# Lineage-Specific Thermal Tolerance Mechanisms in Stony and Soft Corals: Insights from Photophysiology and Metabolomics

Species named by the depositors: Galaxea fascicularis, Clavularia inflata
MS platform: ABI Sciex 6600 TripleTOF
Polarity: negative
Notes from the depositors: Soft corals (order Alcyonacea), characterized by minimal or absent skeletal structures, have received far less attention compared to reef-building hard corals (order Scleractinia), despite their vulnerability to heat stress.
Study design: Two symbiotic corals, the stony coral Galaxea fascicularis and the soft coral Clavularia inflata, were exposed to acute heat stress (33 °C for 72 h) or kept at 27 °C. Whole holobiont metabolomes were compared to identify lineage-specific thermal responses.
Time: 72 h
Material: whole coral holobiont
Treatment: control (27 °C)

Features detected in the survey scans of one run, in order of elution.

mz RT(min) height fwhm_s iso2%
440.131 0.69 6.5e6 3 -
99.020 0.69 5.5e6 13 -
393.131 0.69 5.2e6 3 -
227.031 0.69 3.6e6 10 -
126.905 0.69 2.3e6 9 -
112.999 0.69 1.9e6 13 -
424.136 0.69 1.5e6 5 -
215.002 0.71 7.1e6 14 -
201.041 0.71 4.4e6 7 -
230.013 0.71 3.4e6 15 -
108.020 0.71 3.4e6 13 -
438.152 0.71 3.2e6 5 -
487.253 0.71 2.9e6 6 -
509.348 0.71 2.8e6 4 -
528.261 0.71 2.7e6 3 -
311.169 0.71 2.5e6 8 -
193.098 0.71 2.3e6 3 -
253.029 0.72 5.5e6 4 -
329.249 0.72 5.3e6 6 -
238.084 0.72 5.0e6 5 -
183.031 0.72 4.6e6 17 -
467.143 0.72 4.2e6 3 -
121.017 0.72 2.4e6 6 -
311.296 0.72 1.9e6 4 -
276.197 0.72 1.2e6 5 -
103.015 0.73 1.0e7 6 -
528.310 0.73 4.0e6 3 -
293.249 0.73 4.0e6 7 -
123.009 0.73 1.6e6 7 -
104.025 0.73 1.3e6 5 -
149.987 0.74 6.9e6 5 -
137.012 0.74 5.7e6 4 -
248.080 0.74 5.4e6 11 -
307.265 0.74 5.1e6 5 -
133.992 0.74 5.0e6 7 -
379.983 0.74 4.4e6 8 -
163.015 0.74 2.7e6 5 -
483.137 0.74 2.2e6 3 -
119.025 0.74 1.9e6 11 -
95.025 0.74 1.7e6 11 -
141.019 0.75 5.8e6 15 -
122.976 0.75 4.8e6 5 -
223.061 0.75 4.8e6 3 -
86.008 0.75 3.6e6 10 -
297.280 0.75 3.2e6 4 -
200.057 0.75 3.1e6 4 -
125.996 0.75 3.0e6 5 -
129.970 0.75 2.2e6 24 -
245.057 0.75 1.9e6 11 -
107.025 0.75 1.5e6 7 -
169.087 0.75 1.5e6 7 -
139.938 0.75 1.5e6 8 -
241.083 0.76 9.3e6 5 -
308.125 0.76 5.0e6 3 -
274.093 0.76 4.9e6 5 -
439.342 0.76 4.8e6 3 -
285.073 0.76 4.5e6 9 -
257.228 0.76 3.8e6 3 -
110.036 0.76 3.1e6 13 -
240.176 0.76 2.5e6 5 -
75.009 0.76 2.3e6 13 -
494.117 0.76 2.3e6 6 -
180.017 0.76 2.2e6 9 -
305.176 0.76 1.8e6 5 -
241.072 0.76 1.8e6 7 -
426.116 0.76 1.5e6 3 -
269.249 0.77 6.1e6 4 -
267.233 0.77 4.1e6 5 -
619.337 0.77 2.9e6 4 -
442.110 0.77 2.6e6 5 -
370.115 0.77 2.4e6 3 -
364.115 0.77 2.0e6 4 -
94.981 0.77 1.8e6 11 -
224.033 0.77 1.6e6 11 -
142.041 0.77 1.3e6 6 -
200.020 0.78 1.3e7 7 -
125.024 0.78 9.5e6 15 -
203.083 0.78 8.6e6 3 -
106.041 0.78 6.6e6 14 -
606.206 0.78 3.9e6 3 -
805.551 0.78 3.8e6 3 -
309.207 0.78 3.7e6 5 -
307.192 0.78 3.6e6 5 -
247.073 0.78 3.6e6 4 -
83.014 0.78 3.5e6 9 -
181.062 0.78 3.4e6 5 -
551.163 0.78 3.4e6 3 -
260.077 0.78 3.1e6 6 -
100.999 0.78 2.9e6 11 -
173.046 0.78 2.2e6 3 -
590.214 0.78 2.2e6 3 -
544.386 0.78 2.0e6 4 -
109.041 0.78 1.8e6 12 -
181.038 0.78 1.3e6 3 -
150.922 0.79 1.2e7 5 -
148.924 0.79 1.2e7 5 -
411.312 0.79 1.2e7 3 -
113.024 0.79 1.1e7 9 -
89.015 0.79 6.0e6 13 -
276.047 0.79 5.8e6 5 -
